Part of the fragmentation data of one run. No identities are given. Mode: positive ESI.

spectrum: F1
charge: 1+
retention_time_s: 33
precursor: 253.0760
mz_values: [84.9596, 133.0348, 161.0294, 179.0401, 206.9663, 207.0712, 216.9505, 234.9609, 234.9948, 235.9625]
intensity_values: [11, 5, 89, 4, 6, 14, 70, 100, 6, 5]

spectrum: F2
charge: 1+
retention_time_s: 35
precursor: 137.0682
mz_values: [62.9819, 63.9254, 88.9972, 91.0542, 92.9562, 104.9923, 137.0685]
intensity_values: [57, 5, 12, 12, 6, 92, 100]

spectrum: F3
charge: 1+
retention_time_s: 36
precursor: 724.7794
mz_values: [80.9478, 82.9448, 90.9767, 96.9218, 98.9190, 112.8956, 114.8930, 208.8909, 216.9227, 218.9196]
intensity_values: [26, 14, 16, 52, 23, 100, 36, 18, 41, 25]

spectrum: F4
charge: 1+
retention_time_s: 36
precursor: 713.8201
mz_values: [80.9478, 96.9217, 98.9189, 112.8956, 114.8930, 206.8933, 216.9222, 256.8203, 266.8496, 272.7954]
intensity_values: [31, 68, 36, 100, 35, 14, 25, 13, 10, 11]

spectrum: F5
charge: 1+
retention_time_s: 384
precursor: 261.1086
mz_values: [84.0372, 93.0704, 113.0709, 201.0725, 261.1072]
intensity_values: [7, 7, 50, 10, 100]

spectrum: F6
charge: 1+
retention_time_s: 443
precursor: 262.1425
mz_values: [90.9767, 104.0095, 197.0235, 221.1170, 262.1440]
intensity_values: [20, 6, 5, 14, 100]

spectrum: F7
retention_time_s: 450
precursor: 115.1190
mz_values: [56.0498, 58.0654, 87.0917]
intensity_values: [14, 100, 65]

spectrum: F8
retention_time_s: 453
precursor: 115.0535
mz_values: [56.0498, 58.0654, 87.0916]
intensity_values: [13, 100, 67]

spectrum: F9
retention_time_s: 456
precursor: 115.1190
mz_values: [56.0498, 58.0654, 87.0916]
intensity_values: [13, 100, 67]

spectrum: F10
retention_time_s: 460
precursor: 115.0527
mz_values: [56.0498, 58.0654, 87.0916]
intensity_values: [13, 100, 66]

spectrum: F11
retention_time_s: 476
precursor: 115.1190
mz_values: [56.0498, 58.0654, 87.0917]
intensity_values: [13, 100, 64]

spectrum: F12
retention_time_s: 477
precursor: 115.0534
mz_values: [56.0498, 58.0654, 87.0916]
intensity_values: [14, 100, 68]

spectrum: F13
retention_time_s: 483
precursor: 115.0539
mz_values: [56.0498, 58.0654, 87.0916]
intensity_values: [13, 100, 64]

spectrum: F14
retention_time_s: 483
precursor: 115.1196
mz_values: [56.0498, 58.0654, 87.0916]
intensity_values: [12, 100, 63]

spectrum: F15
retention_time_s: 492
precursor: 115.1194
mz_values: [56.0498, 58.0654, 87.0917]
intensity_values: [12, 100, 63]

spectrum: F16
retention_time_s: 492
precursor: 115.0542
mz_values: [56.0498, 58.0654, 87.0916]
intensity_values: [14, 100, 68]

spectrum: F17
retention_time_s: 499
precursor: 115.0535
mz_values: [56.0498, 58.0654, 87.0916]
intensity_values: [14, 100, 71]

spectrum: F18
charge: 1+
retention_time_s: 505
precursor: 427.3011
mz_values: [69.9786, 90.9764, 198.7849, 427.3027]
intensity_values: [4, 11, 5, 100]

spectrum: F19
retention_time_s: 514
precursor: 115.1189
mz_values: [56.0498, 58.0654, 87.0916]
intensity_values: [13, 100, 68]

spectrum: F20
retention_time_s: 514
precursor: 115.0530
mz_values: [56.0498, 58.0654, 87.0916]
intensity_values: [13, 100, 65]

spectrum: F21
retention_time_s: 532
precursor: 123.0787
mz_values: [82.0525, 123.0792]
intensity_values: [100, 13]

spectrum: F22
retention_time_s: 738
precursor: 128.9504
mz_values: [85.0068, 86.0063, 88.0757, 94.0121, 95.0116, 97.0150, 108.0228, 111.9683, 122.0191]
intensity_values: [100, 63, 14, 28, 15, 12, 9, 35, 5]

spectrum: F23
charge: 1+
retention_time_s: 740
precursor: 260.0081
mz_values: [113.0709, 114.0790, 155.9748, 173.0007, 173.0237, 188.0240, 191.0114, 207.8754, 208.0138, 225.8861]
intensity_values: [100, 27, 7, 6, 7, 19, 5, 9, 5, 11]

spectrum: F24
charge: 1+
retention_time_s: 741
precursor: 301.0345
mz_values: [113.0709, 114.0788, 187.0164, 188.0241, 202.0033, 208.0141, 214.0036, 235.8707, 253.8808, 260.0090]
intensity_values: [100, 27, 9, 26, 6, 5, 5, 6, 5, 14]

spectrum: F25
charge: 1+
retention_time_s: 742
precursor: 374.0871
mz_values: [113.0709, 114.0789, 187.0165, 188.0241, 202.0038, 205.0266, 253.8807, 260.0089, 279.8964, 284.0935]
intensity_values: [100, 27, 44, 45, 11, 14, 16, 70, 10, 10]

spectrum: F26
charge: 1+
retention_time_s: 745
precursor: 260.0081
mz_values: [113.0709, 114.0790, 173.0010, 188.0243, 191.0120, 208.0139]
intensity_values: [100, 20, 6, 20, 5, 4]

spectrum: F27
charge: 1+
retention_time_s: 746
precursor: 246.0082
mz_values: [128.9507, 176.9720, 186.0086, 193.0034, 194.9824, 204.0189, 204.9830, 222.0296, 222.9932, 223.0667]
intensity_values: [22, 100, 52, 24, 44, 43, 22, 40, 69, 61]

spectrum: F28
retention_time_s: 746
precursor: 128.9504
mz_values: [85.0068, 86.0063, 88.0757, 94.0122, 95.0117, 97.0154, 111.9683, 122.0192]
intensity_values: [82, 100, 19, 16, 21, 12, 61, 7]

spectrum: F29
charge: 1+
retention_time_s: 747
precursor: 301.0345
mz_values: [113.0709, 114.0789, 187.0164, 188.0241, 202.0033, 208.0138, 236.8771, 253.8806, 254.8873, 260.0089]
intensity_values: [100, 27, 13, 30, 7, 6, 5, 8, 5, 13]

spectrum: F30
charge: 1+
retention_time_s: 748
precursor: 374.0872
mz_values: [113.0709, 114.0789, 187.0162, 188.0242, 202.0040, 205.0267, 253.8803, 260.0089, 279.8959, 284.0923]
intensity_values: [100, 31, 54, 46, 13, 18, 38, 66, 23, 12]

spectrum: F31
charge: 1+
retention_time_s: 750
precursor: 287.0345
mz_values: [204.9825, 222.9930, 246.0092]
intensity_values: [43, 100, 10]

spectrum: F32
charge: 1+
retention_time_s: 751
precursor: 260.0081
mz_values: [113.0709, 114.0788, 173.0007, 187.0170, 188.0241, 208.0138]
intensity_values: [100, 24, 4, 6, 20, 5]

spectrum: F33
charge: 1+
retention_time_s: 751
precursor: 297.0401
mz_values: [113.0709, 171.0214, 187.0163, 189.0320, 201.0718, 205.0266, 215.0111, 228.0200, 233.0217, 256.0378]
intensity_values: [55, 53, 36, 29, 18, 10, 100, 11, 49, 10]

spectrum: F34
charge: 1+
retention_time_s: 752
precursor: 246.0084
mz_values: [176.9718, 186.0087, 193.0029, 194.9824, 203.9042, 204.0189, 204.9830, 222.0295, 222.9930, 223.0665]
intensity_values: [61, 32, 17, 26, 12, 29, 40, 25, 100, 30]

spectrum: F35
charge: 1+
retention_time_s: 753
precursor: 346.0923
mz_values: [113.0709, 186.0090, 188.0244, 208.8826, 214.0032, 226.8933, 232.0143, 250.0278, 253.8804, 304.9510]
intensity_values: [100, 7, 21, 9, 18, 15, 85, 11, 17, 9]

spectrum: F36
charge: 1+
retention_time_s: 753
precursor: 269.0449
mz_values: [113.0709, 173.0005, 183.0114, 187.0164, 205.0270, 228.0428]
intensity_values: [22, 4, 5, 100, 31, 9]

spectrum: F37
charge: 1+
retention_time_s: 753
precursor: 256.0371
mz_values: [85.0761, 113.0709, 171.0214, 173.0006, 187.0164, 189.0320, 205.0268, 212.0478, 215.0112, 233.0217]
intensity_values: [4, 75, 100, 5, 62, 60, 15, 7, 65, 33]

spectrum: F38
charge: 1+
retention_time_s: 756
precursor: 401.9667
mz_values: [113.0710, 171.0213, 187.0165, 189.0320, 215.0111, 233.0217, 256.0375, 264.8731, 282.8829, 308.8073]
intensity_values: [20, 19, 15, 12, 100, 53, 10, 7, 6, 6]

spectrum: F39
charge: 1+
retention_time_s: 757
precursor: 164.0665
mz_values: [82.0138, 100.0243, 105.0336, 115.0866, 118.0349, 121.9578, 123.0403, 141.0508, 149.0121]
intensity_values: [20, 100, 8, 13, 33, 7, 16, 5, 6]

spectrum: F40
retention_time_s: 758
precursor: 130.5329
mz_values: [77.9986, 87.0039, 96.0091, 113.9635]
intensity_values: [6, 100, 10, 59]

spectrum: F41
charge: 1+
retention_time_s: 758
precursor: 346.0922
mz_values: [113.0709, 188.0242, 214.0038, 226.8931, 232.0142, 253.8807, 260.9621, 276.8977, 280.8673, 304.9513]
intensity_values: [100, 22, 16, 21, 68, 53, 14, 13, 12, 23]

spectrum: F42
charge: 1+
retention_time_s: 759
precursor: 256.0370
mz_values: [85.0759, 113.0709, 171.0215, 187.0163, 189.0320, 205.0269, 212.0481, 215.0111, 233.0217]
intensity_values: [4, 66, 100, 62, 53, 13, 8, 56, 30]

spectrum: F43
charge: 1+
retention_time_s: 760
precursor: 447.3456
mz_values: [113.0709, 304.9514, 305.9568, 307.9388, 315.9428, 321.9543, 322.9589, 349.9485, 350.8171, 382.8459]
intensity_values: [13, 50, 5, 18, 5, 100, 14, 22, 11, 8]

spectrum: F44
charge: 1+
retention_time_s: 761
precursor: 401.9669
mz_values: [113.0709, 171.0214, 187.0165, 189.0321, 205.0273, 215.0112, 233.0217, 256.0375, 264.8725, 282.8831]
intensity_values: [18, 21, 14, 14, 4, 100, 53, 10, 9, 5]

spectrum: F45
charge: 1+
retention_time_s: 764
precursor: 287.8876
mz_values: [204.9825, 205.9852, 222.9929, 223.9184, 223.9953, 246.0088]
intensity_values: [41, 6, 100, 4, 13, 11]

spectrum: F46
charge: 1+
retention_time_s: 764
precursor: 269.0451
mz_values: [113.0709, 187.0163, 205.0269, 228.0428]
intensity_values: [22, 100, 35, 9]

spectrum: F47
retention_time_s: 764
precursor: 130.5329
mz_values: [77.9985, 87.0038, 96.0090, 113.9634]
intensity_values: [6, 100, 10, 62]

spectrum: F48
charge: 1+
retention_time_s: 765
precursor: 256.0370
mz_values: [113.0709, 171.0214, 187.0163, 189.0320, 205.0268, 212.0477, 215.0111, 233.0216]
intensity_values: [63, 100, 52, 48, 13, 6, 59, 29]

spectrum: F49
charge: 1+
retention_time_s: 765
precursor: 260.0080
mz_values: [113.0709, 114.0788, 149.0125, 173.0005, 187.0164, 188.0243, 191.0118]
intensity_values: [100, 23, 4, 6, 5, 21, 7]

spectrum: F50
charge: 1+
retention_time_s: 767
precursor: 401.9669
mz_values: [113.0709, 171.0214, 187.0162, 189.0321, 215.0112, 233.0217, 256.0380, 264.8725, 282.8823, 308.8066]
intensity_values: [19, 23, 14, 13, 100, 55, 10, 9, 5, 5]

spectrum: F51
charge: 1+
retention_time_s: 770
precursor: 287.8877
mz_values: [204.9825, 205.9849, 222.9930, 223.9189, 223.9955, 246.0089]
intensity_values: [34, 4, 100, 6, 13, 9]

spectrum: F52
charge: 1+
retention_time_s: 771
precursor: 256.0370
mz_values: [85.0760, 113.0709, 171.0214, 173.0008, 187.0163, 189.0320, 205.0268, 212.0478, 215.0111, 233.0217]
intensity_values: [5, 64, 100, 5, 60, 53, 17, 7, 59, 31]

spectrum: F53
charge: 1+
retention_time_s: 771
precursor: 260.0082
mz_values: [113.0709, 114.0788, 149.0122, 155.9746, 173.0012, 177.0078, 187.0164, 188.0243, 191.0117, 208.0145]
intensity_values: [100, 24, 6, 7, 5, 7, 6, 23, 6, 6]

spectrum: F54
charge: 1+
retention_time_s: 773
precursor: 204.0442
mz_values: [111.9682, 113.9637, 121.9577, 133.0078, 139.9821, 145.0075, 151.0182, 163.0180, 181.0286]
intensity_values: [5, 6, 27, 5, 40, 35, 10, 100, 45]

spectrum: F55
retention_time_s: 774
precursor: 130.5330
mz_values: [77.9986, 87.0039, 96.0091, 113.9635]
intensity_values: [6, 100, 12, 55]

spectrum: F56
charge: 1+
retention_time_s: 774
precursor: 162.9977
mz_values: [80.9313, 80.9450, 105.0335, 116.9662, 121.0946, 121.9578, 139.9821, 140.0299, 145.0074, 151.0183]
intensity_values: [6, 8, 43, 18, 9, 70, 100, 13, 10, 5]

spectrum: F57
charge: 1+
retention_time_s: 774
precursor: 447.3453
mz_values: [113.0713, 279.8955, 304.9513, 307.9373, 321.9547, 322.9572, 347.9691, 349.9493, 350.8155, 366.8545]
intensity_values: [7, 7, 65, 21, 100, 9, 12, 27, 12, 7]

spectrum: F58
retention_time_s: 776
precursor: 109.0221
mz_values: [51.0530, 66.9700, 86.0065, 86.1183, 87.0041, 95.0117]
intensity_values: [6, 7, 100, 9, 84, 7]

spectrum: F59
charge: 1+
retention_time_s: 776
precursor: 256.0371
mz_values: [85.0760, 113.0709, 171.0215, 187.0163, 189.0320, 205.0269, 212.0480, 215.0112, 233.0217, 256.0376]
intensity_values: [5, 83, 100, 73, 61, 19, 8, 63, 37, 5]

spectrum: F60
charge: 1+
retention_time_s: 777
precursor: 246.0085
mz_values: [176.9719, 186.0086, 193.0033, 194.9825, 203.9042, 204.0189, 204.9827, 222.0299, 222.9930, 223.0667]
intensity_values: [47, 43, 28, 19, 28, 33, 43, 27, 100, 17]

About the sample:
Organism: Ursus arctos
Mass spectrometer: Q Exactive
Study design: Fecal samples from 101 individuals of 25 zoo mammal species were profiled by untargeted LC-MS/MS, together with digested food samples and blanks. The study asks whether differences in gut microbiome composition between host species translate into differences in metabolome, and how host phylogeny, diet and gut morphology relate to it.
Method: LC-MS/MS, Q Exactive, DDA
Material: feces
Extract: 50% methanol
Project: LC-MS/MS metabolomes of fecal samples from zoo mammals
